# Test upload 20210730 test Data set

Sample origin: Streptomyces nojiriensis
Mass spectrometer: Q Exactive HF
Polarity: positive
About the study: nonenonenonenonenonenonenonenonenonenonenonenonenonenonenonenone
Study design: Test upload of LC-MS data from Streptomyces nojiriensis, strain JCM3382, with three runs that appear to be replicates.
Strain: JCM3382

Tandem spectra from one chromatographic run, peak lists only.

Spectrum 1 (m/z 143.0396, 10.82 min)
56.9657 9
62.9299 2
70.0132 5
78.9978 2
79.0185 58
81.0148 2
88.0237 100
90.0201 2
97.0081 5
97.0288 13
102.0133 2
103.9558 2
111.0392 1
118.9677 1
120.0238 29
121.9663 21
122.0194 29

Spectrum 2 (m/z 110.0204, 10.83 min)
72.9378 2
86.0068 1
87.0046 58
88.0048 11
88.0236 2
89.0022 2
93.0578 100
94.0610 12
96.0098 25
97.0099 25
98.0075 6
100.0114 5
105.0148 1
106.0152 3
108.0811 75

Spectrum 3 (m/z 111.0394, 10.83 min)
56.9655 2
67.0550 1
72.0813 2
72.9380 4
77.9994 3
86.0069 4
86.0187 1
87.0046 100
88.0047 15
89.0025 5
89.0064 1
90.9481 4
93.0578 2
94.0611 12
95.0121 1
96.0098 36
97.0099 30
98.0075 9
99.0140 2
100.0116 11
106.0150 4
109.0845 12

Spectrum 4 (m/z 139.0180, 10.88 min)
56.9399 1
56.9429 2
56.9657 100
66.9401 1
67.0551 2
69.0707 2
74.0972 4
81.0706 18
87.0591 2
95.0861 13
96.0897 2
97.0654 2
97.9920 8
98.9847 4
100.0248 2
111.1328 1
116.0023 3
116.9723 12
121.0398 2
137.0796 4
137.1325 4

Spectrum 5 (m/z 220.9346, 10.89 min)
90.9772 63
97.9919 8
111.9684 11
112.9671 6
129.9786 6
139.9238 9
139.9633 17
140.9614 6
149.0237 12
157.9341 6
157.9741 17
158.9719 9
174.9850 100
175.9845 7
176.9807 53
178.1220 6
194.9911 16
198.0010 47
199.9966 71
203.1432 7
205.1589 6
219.1743 83

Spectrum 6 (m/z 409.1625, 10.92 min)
62.9824 3
63.0142 3
68.9541 3
90.9772 32
123.8649 4
149.0184 14
206.9522 4
220.9342 5
253.0066 3
339.1524 5
367.3585 3
409.1616 100

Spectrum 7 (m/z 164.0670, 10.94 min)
58.9985 1
82.0144 12
83.0152 1
84.0118 1
100.0248 100
101.0254 12
102.0223 13
118.0351 44
119.0360 6
120.0325 5
121.9580 8
122.0197 1
123.0404 10
123.9549 7
124.0415 2
138.0548 1
139.9685 2
140.0298 9
141.0507 5
141.9653 1
142.0252 2
142.9669 15

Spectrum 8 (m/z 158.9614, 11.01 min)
56.9657 5
72.0815 100
74.9383 7
76.9336 5
84.9602 3
89.1077 5
90.9771 14
97.0081 6
102.0918 3
106.9922 9
115.9643 26
116.9622 4
117.9597 22
125.0026 24
126.1278 14
128.0195 3
128.9510 3
133.9745 9
134.9727 3
135.9701 7
138.0340 22
143.1550 3

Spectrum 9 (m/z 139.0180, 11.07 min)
56.9656 100
74.0972 4
81.0706 19
82.0742 3
95.0809 3
95.0859 11
97.0653 2
97.9917 8
99.0812 6
100.0248 3
116.9721 16
117.9700 2
121.0402 2
132.9366 2
137.0794 4
137.1324 3

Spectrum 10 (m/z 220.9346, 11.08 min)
90.9771 59
95.0859 6
111.9687 16
112.9665 6
133.0372 8
139.9236 10
139.9630 12
140.9609 8
149.0228 8
156.9743 6
157.9344 6
157.9741 17
158.9718 10
174.9849 100
175.9846 7
176.9806 45
194.9913 14
198.0009 47
199.9965 84
203.1427 9
205.1589 10
219.1741 99

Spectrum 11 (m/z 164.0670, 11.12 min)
80.9319 1
82.0144 12
83.0149 2
94.0656 2
100.0248 100
101.0254 13
102.0223 11
118.0351 48
119.0360 7
120.0325 6
121.9580 10
123.0404 9
123.9550 6
124.0413 2
125.0379 2
138.0550 1
139.9684 2
140.0298 7
141.0507 5
141.9657 1
142.0255 2
142.9670 15

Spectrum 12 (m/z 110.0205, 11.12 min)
72.9376 2
77.9989 1
86.0069 3
87.0046 59
88.0048 9
88.0237 1
89.0024 4
90.9482 1
93.0578 100
94.0611 13
95.0121 2
95.0643 1
96.0098 23
97.0100 20
98.0076 4
100.0115 5
106.0150 3
108.0811 73

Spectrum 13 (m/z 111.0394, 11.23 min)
55.0551 1
56.9656 1
67.9906 1
72.0814 3
72.9378 4
77.9994 2
86.0070 3
87.0046 100
88.0048 19
89.0026 7
90.9481 2
93.0579 3
94.0610 13
96.0098 34
97.0099 35
98.0074 13
99.0062 1
100.0115 10
105.0151 2
106.0150 5
107.0130 2
109.0843 9

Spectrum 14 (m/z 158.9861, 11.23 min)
55.9352 3
56.9656 6
72.0815 100
74.9382 9
76.9337 6
89.1078 4
90.9771 14
97.0077 6
102.0919 3
106.9923 11
115.9643 29
116.9615 6
117.9597 26
119.9576 4
125.0026 22
126.1277 17
128.9509 4
133.9747 9
134.9729 4
135.9700 8
138.0342 23
143.1544 3

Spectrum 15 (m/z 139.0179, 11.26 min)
56.9657 100
57.9355 2
72.0580 2
74.0972 5
81.0706 17
82.0739 2
82.9942 2
95.0860 11
96.0891 2
97.0651 2
97.9918 9
98.9847 3
99.0810 5
100.0248 3
101.0002 2
113.9641 3
116.9724 17
121.0406 2
137.0704 2
137.0796 5
137.1327 4

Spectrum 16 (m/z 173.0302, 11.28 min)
72.0450 4
88.9531 5
89.0716 7
89.9404 7
97.0081 15
99.0038 6
107.9507 14
118.9842 6
120.0238 9
122.0194 41
125.9611 14
127.9891 7
130.0079 15
130.9664 39
132.0036 22
148.0183 21
148.9771 76
150.0141 100
151.0179 3
154.9070 3
171.1493 11
173.0299 5

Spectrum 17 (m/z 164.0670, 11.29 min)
58.9984 1
82.0144 12
83.0152 1
100.0247 100
101.0254 15
102.0223 13
118.0351 43
119.0358 7
120.0325 6
121.9580 9
123.0404 10
123.9548 7
124.0411 1
124.9561 1
125.0380 1
138.0549 1
139.9680 2
140.0298 8
141.0509 5
141.9654 1
142.0252 2
142.9669 14

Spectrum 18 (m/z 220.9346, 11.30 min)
56.9656 6
90.9772 64
97.9919 6
111.9688 15
112.9670 7
129.9791 9
139.9239 9
139.9633 13
140.9619 13
149.0237 7
153.9810 7
157.9344 8
157.9733 21
174.9849 100
176.9807 61
194.9906 17
198.0010 48
199.9965 80
203.1434 13
205.1590 6
219.1742 94
219.1946 6

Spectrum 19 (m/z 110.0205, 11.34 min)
67.9906 1
72.9378 2
77.9992 1
86.0069 2
87.0046 56
88.0047 12
89.0025 3
90.9482 2
93.0578 100
94.0611 12
96.0098 21
97.0100 21
98.0077 5
100.0116 3
106.0154 2
108.0811 72

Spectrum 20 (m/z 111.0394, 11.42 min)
52.9778 2
56.9655 2
72.0815 2
72.9378 5
77.9992 3
86.0070 4
87.0046 100
88.0047 20
89.0019 9
90.9482 2
93.0579 2
94.0559 2
94.0612 13
96.0097 47
97.0100 41
98.0076 16
100.0116 12
105.0151 2
106.0153 7
107.0130 5
109.0778 3
109.0841 11

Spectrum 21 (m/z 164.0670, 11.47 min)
82.0144 12
83.0152 1
84.0119 1
94.0656 1
100.0248 100
101.0254 12
102.0223 13
118.0351 43
119.0361 6
120.0327 5
120.0811 1
121.9580 10
123.0405 11
123.9549 7
124.0416 1
125.0379 1
138.0551 2
139.9685 2
140.0298 8
141.0508 6
142.0256 2
142.9669 16

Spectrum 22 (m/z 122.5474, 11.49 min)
56.9657 37
70.0132 7
79.0185 74
81.0147 1
88.0237 100
90.0202 2
94.0656 2
97.0289 10

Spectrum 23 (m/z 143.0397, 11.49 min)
56.9657 9
62.9299 3
70.0132 5
78.9978 1
79.0185 59
81.0149 1
88.0237 100
90.0201 3
97.0081 4
97.0289 14
100.0333 1
102.0134 1
103.9560 2
111.0393 1
118.9674 1
120.0238 22
121.9664 22
122.0194 29

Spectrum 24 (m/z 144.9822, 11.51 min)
56.9657 10
62.9299 6
64.9281 1
70.0130 5
72.0816 2
78.9978 1
79.0185 59
81.0150 2
88.0237 100
90.0200 4
97.0081 6
97.0289 15
102.0344 1
102.9897 3
103.9559 4
111.9949 3
120.0238 17
121.9664 41
122.0194 52
123.9645 15
124.0150 6
144.9821 3

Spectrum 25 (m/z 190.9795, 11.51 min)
62.9826 2
86.9932 2
100.0248 10
105.0038 3
105.9633 80
106.9669 2
107.9602 40
110.0089 10
118.0354 3
121.9664 3
128.0194 100
129.0204 11
146.0298 18
147.0303 2
149.0193 4
149.9529 22
151.0353 7
151.9496 11
166.9878 2
167.9634 15
169.9601 8
190.9791 2

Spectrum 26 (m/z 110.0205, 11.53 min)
72.9376 2
77.9989 2
81.0711 1
86.0069 2
87.0046 68
88.0048 13
89.0026 3
93.0578 100
94.0611 14
96.0098 24
97.0100 19
98.0075 4
100.0116 7
106.0153 2
108.0811 77

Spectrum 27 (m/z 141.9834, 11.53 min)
56.9657 8
70.0132 5
79.0185 57
88.0237 100
97.0081 3
97.0289 14
102.0133 1
116.9722 2
118.9676 1
120.0238 21

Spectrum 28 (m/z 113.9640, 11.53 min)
62.0244 2
71.0298 100
72.0285 13
72.0815 1
80.0350 53
81.0337 8
81.9962 1
82.0144 1
83.0383 3
89.0018 1
89.0402 2
91.0017 32
91.0579 1
92.0001 20
92.0437 1
92.9995 8
94.0456 2
98.0076 3
100.0069 5
100.0247 4
101.0052 3
102.0046 1

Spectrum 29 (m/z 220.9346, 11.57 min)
81.0703 6
90.9772 61
111.9687 15
129.9789 6
139.9235 11
139.9630 17
140.9616 12
153.9805 5
156.9733 6
157.9348 7
157.9736 20
158.9721 10
174.9848 92
175.9852 8
176.9806 54
178.1227 6
194.9918 19
198.0008 47
199.9966 95
203.1431 8
205.1583 7
219.1743 100

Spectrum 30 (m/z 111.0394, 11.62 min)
56.9655 2
67.9905 2
72.0815 3
72.9377 3
86.0068 3
87.0046 100
88.0047 22
89.0020 8
90.9485 2
94.0609 11
96.0097 37
97.0100 33
98.0077 10
99.0066 2
100.0117 12
105.0149 3
106.0154 5
107.0127 3
109.0843 9

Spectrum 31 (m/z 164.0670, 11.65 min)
58.9986 1
82.0144 13
83.0147 2
84.0119 2
100.0247 100
101.0254 13
102.0223 12
118.0351 36
119.0360 6
120.0325 5
120.0810 1
121.9580 8
123.0403 10
123.9547 6
124.0416 2
125.0382 1
139.9682 2
140.0297 7
141.0508 5
141.9656 1
142.0258 2
142.9669 15

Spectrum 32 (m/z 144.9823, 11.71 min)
56.9657 10
62.9299 5
64.9279 2
70.0132 4
72.0815 2
79.0185 60
81.0149 2
88.0237 100
90.0201 4
97.0081 5
97.0289 14
102.9898 2
103.9559 3
104.9082 2
105.9540 2
111.9950 3
120.0238 14
121.9663 39
122.0194 51
123.9645 16
124.0151 5
144.9820 2

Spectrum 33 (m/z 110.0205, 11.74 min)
56.9656 1
66.0470 1
69.0706 1
72.9376 4
77.9991 2
86.0070 4
87.0045 66
88.0047 11
89.0026 4
90.9483 1
93.0578 100
94.0555 2
94.0611 12
95.0123 2
96.0097 25
97.0099 18
98.0076 7
100.0115 6
106.0152 2
108.0811 74

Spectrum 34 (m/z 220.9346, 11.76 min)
90.9771 60
97.9918 7
111.9684 17
112.9672 7
129.9791 8
133.0375 9
139.9242 12
139.9633 17
140.9607 8
149.0232 8
154.9847 7
157.9736 21
158.9722 14
174.9849 84
176.9808 59
194.9906 18
198.0008 36
199.9965 100
203.1440 10
205.1596 13
219.1743 97
219.1943 7

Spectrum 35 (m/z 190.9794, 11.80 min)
86.9931 2
100.0248 8
105.0036 3
105.9633 79
107.9602 42
110.0089 11
118.0350 2
121.9664 4
122.0197 2
128.0193 100
129.0203 10
135.1169 3
146.0298 17
147.0307 2
148.0341 2
149.0200 4
149.9528 22
151.0353 7
151.9496 14
166.9880 2
167.9634 15
169.9603 8

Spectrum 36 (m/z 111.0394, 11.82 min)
55.0550 2
56.9658 1
60.0452 2
62.9220 1
69.0708 2
72.9380 2
75.9362 1
77.9993 4
86.0068 3
87.0046 100
88.0047 27
89.0021 11
90.9482 2
93.0579 3
94.0612 11
96.0098 42
97.0100 41
98.0076 19
100.0115 9
106.0151 6
108.9582 2
109.0845 8

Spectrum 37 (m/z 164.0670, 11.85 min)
82.0143 13
83.0150 2
84.0117 1
100.0246 100
101.0253 13
102.0222 11
118.0350 41
119.0360 5
120.0324 5
120.0810 1
121.9578 8
123.0403 10
123.9547 6
124.0403 2
138.0550 1
139.9680 2
140.0295 9
141.0506 6
141.9653 1
142.0253 3
142.0522 1
142.9668 17

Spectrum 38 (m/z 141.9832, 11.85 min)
56.9657 9
70.0132 4
78.9979 1
79.0185 61
88.0237 100
97.0081 3
97.0289 14
100.0336 1
102.0918 1
116.9724 2
118.9676 1
120.0238 20

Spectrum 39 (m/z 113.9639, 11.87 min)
62.0244 3
71.0298 100
72.0285 15
72.0814 1
80.0350 56
81.0337 8
81.9962 2
82.0144 1
83.0384 4
89.0019 2
89.0402 3
91.0016 34
91.0579 2
92.0000 21
92.0436 2
92.9994 9
94.0455 1
98.0077 2
100.0068 5
100.0247 6
101.0053 3
102.0045 1

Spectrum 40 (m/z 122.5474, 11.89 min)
56.9657 37
70.0132 6
79.0185 75
81.0148 1
88.0237 100
90.0200 2
94.0655 2
97.0289 10

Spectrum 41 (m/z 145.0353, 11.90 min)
56.9657 14
62.9299 8
70.0133 6
72.0814 3
79.0185 62
81.0149 4
88.0237 100
90.0201 4
97.0081 8
97.0289 14
100.0334 2
102.9896 4
103.9559 5
104.9081 2
105.9539 2
111.9949 4
120.0238 19
121.9664 56
122.0194 74
123.9645 24
124.0150 9
145.0353 4

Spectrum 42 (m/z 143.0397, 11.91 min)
56.9657 9
62.9299 3
70.0132 5
78.9978 1
79.0185 59
81.0150 1
88.0237 100
90.0201 2
97.0081 4
97.0289 14
103.9560 2
118.9677 1
120.0238 18
121.9663 21
122.0194 25

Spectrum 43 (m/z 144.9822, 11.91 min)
56.9657 10
62.9299 5
64.9280 2
70.0132 4
72.0816 2
78.9976 1
79.0185 58
81.0150 2
88.0237 100
90.0200 4
97.0081 5
97.0289 14
102.9893 2
103.9558 4
104.9081 2
111.9947 2
120.0238 14
121.9664 41
122.0194 49
123.9645 16
124.0150 6
144.9823 3

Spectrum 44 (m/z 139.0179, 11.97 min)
56.9657 100
57.9355 2
67.0550 2
74.0971 4
75.0524 2
79.0549 3
81.0706 20
82.0740 2
95.0861 11
97.9915 8
98.9846 3
99.0811 4
100.0247 4
113.9642 3
116.0022 2
116.9721 19
137.0793 5
137.1326 4

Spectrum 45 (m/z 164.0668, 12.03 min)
58.9986 1
80.9318 1
82.0143 13
83.0151 2
94.0657 2
100.0247 100
101.0254 13
102.0222 13
118.0351 45
119.0359 6
120.0325 6
121.9579 9
122.0190 1
123.0404 11
123.9549 6
124.0413 1
125.0381 1
139.9685 2
140.0297 9
141.0508 7
142.0253 3
142.9669 17

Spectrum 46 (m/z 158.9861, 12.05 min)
56.9655 7
72.0815 100
74.9381 9
75.9360 4
76.9337 8
84.9602 5
89.1077 5
90.9772 14
97.0079 5
106.9923 9
115.9643 40
116.9622 6
117.9597 35
119.9574 4
125.0025 20
126.1278 16
128.9511 4
133.9746 13
134.9725 5
135.9702 11
138.0341 20
143.1542 4

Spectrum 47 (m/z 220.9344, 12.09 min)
56.9657 6
70.9425 6
90.9772 54
97.9917 11
111.9686 18
112.9672 7
129.9790 8
139.9243 11
139.9635 14
140.9615 6
157.9347 10
157.9734 18
158.9720 10
174.9848 68
175.9619 7
176.9806 55
194.9916 15
198.0013 31
199.9964 91
203.1435 13
205.1590 9
219.1741 100

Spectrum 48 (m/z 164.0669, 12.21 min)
58.9985 1
82.0143 13
83.0151 2
84.0119 1
94.0657 1
100.0247 100
101.0255 12
102.0223 11
118.0351 37
119.0359 5
120.0326 5
121.9580 8
122.0603 1
123.0404 10
123.9549 5
124.0410 2
138.0550 1
139.9686 2
140.0297 8
141.0508 4
142.0255 2
142.9669 16

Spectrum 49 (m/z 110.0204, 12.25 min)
67.0550 1
77.9992 3
86.0070 4
87.0045 63
88.0047 16
89.0018 2
90.9479 2
93.0577 100
94.0611 9
96.0097 21
97.0099 23
98.0075 7
100.0115 4
105.0147 2
106.0150 4
108.0810 77

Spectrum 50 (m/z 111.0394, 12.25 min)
52.0483 1
56.9419 1
61.0398 1
63.9178 1
67.0548 2
72.9378 6
77.9994 2
87.0045 100
88.0047 17
88.0236 4
89.0025 8
94.0611 10
96.0097 36
97.0099 37
98.0075 16
99.0063 3
100.0118 8
105.0151 4
106.0153 5
107.0130 2
109.0776 2
109.0842 10

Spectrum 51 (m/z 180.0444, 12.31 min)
56.9656 100
74.9759 1
97.9917 52
98.9615 4
111.9686 3
112.9671 2
113.9640 3
115.0117 3
116.0021 25
116.9721 52
131.9741 1
134.0125 3
137.0790 2
139.0178 2
139.9878 32
140.0680 3
140.9511 4
140.9961 2
148.9617 4
155.9746 2
178.1224 3
178.1584 2

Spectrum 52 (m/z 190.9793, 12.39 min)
62.9826 2
86.9928 2
100.0247 9
105.0034 3
105.9632 70
107.9601 37
110.0089 10
118.0352 3
121.9660 3
123.9643 2
128.0193 100
129.0202 12
146.0297 18
147.0310 2
149.0185 4
149.9527 20
151.0352 7
151.9495 11
167.9633 14
168.0255 2
169.9599 7
190.9798 2

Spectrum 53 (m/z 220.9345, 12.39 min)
90.9772 46
97.9916 7
111.9686 14
112.9668 7
116.0018 5
129.9789 8
133.0367 7
139.9237 9
139.9625 14
140.9615 7
154.9845 5
157.9345 8
157.9738 18
158.9720 14
174.9849 61
176.9806 49
194.9913 14
198.0008 27
199.9966 75
203.1430 12
205.1587 6
219.1740 100

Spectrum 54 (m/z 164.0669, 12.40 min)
58.9985 1
80.9318 1
82.0144 14
83.0152 2
84.0118 2
94.0657 1
100.0247 100
101.0254 15
102.0223 12
118.0351 38
119.0359 4
120.0324 4
121.9580 8
123.0404 10
123.9549 6
124.0404 2
125.0381 1
139.9680 2
140.0298 8
141.0509 5
142.0252 2
142.9669 15

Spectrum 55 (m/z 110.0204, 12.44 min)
55.0550 1
57.9873 1
72.9379 2
77.9993 2
85.8969 1
86.0069 3
87.0046 57
88.0048 9
89.0054 2
93.0578 100
94.0609 12
96.0097 24
97.0099 18
97.8774 1
98.0079 6
98.0135 2
100.0116 6
105.0150 2
106.0151 4
108.0810 69

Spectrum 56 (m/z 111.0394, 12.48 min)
56.9656 2
67.0549 1
69.0706 1
72.0815 3
72.9378 3
77.9992 3
86.0067 3
87.0046 100
88.0047 23
89.0026 8
89.0065 1
90.9482 2
93.0579 3
94.0610 13
96.0097 32
97.0099 42
98.0074 13
100.0115 12
105.0151 2
106.0151 6
107.0126 3
109.0844 10

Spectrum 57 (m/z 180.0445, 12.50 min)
56.9656 100
84.9602 1
97.9917 52
98.9616 4
98.9947 2
111.9684 2
113.9639 3
115.0119 2
116.0021 24
116.9721 51
131.9740 1
134.0126 3
139.0181 2
139.9878 30
140.0679 3
140.9510 3
140.9958 3
148.9615 4
155.9744 3
171.9774 1
178.1226 3
178.1590 2

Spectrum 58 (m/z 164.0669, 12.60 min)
58.9986 1
82.0144 13
83.0151 2
84.0120 2
94.0656 2
100.0247 100
101.0254 14
102.0223 14
118.0351 45
119.0359 7
120.0325 7
121.9579 8
123.0404 12
123.9550 6
124.0410 2
138.0549 1
139.9684 2
140.0298 8
141.0508 6
141.9652 2
142.0255 2
142.9669 19

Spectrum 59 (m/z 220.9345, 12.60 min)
70.9427 4
90.9771 43
111.9686 15
112.9671 7
116.0019 6
129.9790 7
133.0370 7
139.9235 9
139.9628 11
140.9616 5
153.9806 5
155.9332 7
157.9337 8
157.9738 19
158.9718 11
174.9848 50
176.9809 54
194.9912 12
198.0010 29
199.9966 75
203.1427 9
219.1742 100

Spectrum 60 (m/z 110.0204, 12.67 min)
72.9377 2
86.0068 3
87.0046 57
88.0047 10
89.0023 3
93.0578 100
94.0609 13
95.0120 1
96.0098 22
97.0099 19
98.0076 5
100.0116 5
106.0153 5
107.0130 1
108.0811 79

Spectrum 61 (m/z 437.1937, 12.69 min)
90.9771 14
109.1019 5
148.1369 5
220.9362 6
302.8801 6
303.1212 16
437.1915 100

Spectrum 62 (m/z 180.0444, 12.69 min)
56.9657 100
57.9356 1
74.9760 2
97.9918 52
98.9615 5
111.9686 2
112.9668 2
113.9640 4
115.0118 2
116.0021 24
116.9721 52
131.9742 2
134.0123 3
139.0180 2
139.9879 31
140.0684 3
140.9510 3
140.9961 2
148.9619 3
155.9748 3
178.1224 3
178.1586 2

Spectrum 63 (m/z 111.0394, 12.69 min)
56.9656 2
67.0551 2
72.0814 3
72.9377 2
75.8807 1
76.0621 1
77.9994 3
86.0069 3
87.0045 100
88.0048 18
89.0025 7
89.0064 2
94.0555 2
94.0609 12
96.0098 35
97.0099 32
98.0076 12
100.0115 9
105.0148 2
106.0152 7
107.0125 3
109.0843 9
